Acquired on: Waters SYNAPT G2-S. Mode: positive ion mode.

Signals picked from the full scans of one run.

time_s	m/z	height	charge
198	401.809	3.8e2	-
198	387.831	3.3e2	-
198	228.933	2.9e2	-
198	263.873	2.9e2	-
198	292.858	2.8e2	-
198	317.820	2.6e2	-
198	116.975	2.2e2	-
198	265.882	2.1e2	-
198	237.936	2.0e2	-
198	230.926	1.8e2	-
202	275.884	3.2e2	-
202	191.929	3.2e2	-
202	268.878	2.9e2	-
202	357.849	2.8e2	-
202	335.830	2.8e2	-
202	319.859	2.8e2	-
202	273.853	2.7e2	-
205	250.899	1.3e3	-
205	234.862	9.1e2	-
205	257.146	5.7e2	-
205	210.110	4.1e2	-
205	391.818	3.9e2	-
205	469.788	3.8e2	-
205	185.927	3.5e2	-
205	337.865	3.4e2	-
205	196.913	3.2e2	-
205	302.082	3.1e2	-
205	441.793	2.8e2	-
205	208.913	2.7e2	-
205	468.755	2.7e2	-
205	116.933	2.3e2	-
205	226.909	2.3e2	-
210	309.865	6.2e2	-
210	308.870	4.4e2	-
210	192.928	4.0e2	-
210	286.918	3.9e2	-
210	376.851	3.5e2	-
210	229.891	3.5e2	-
210	332.847	2.8e2	-
210	138.990	2.3e2	-
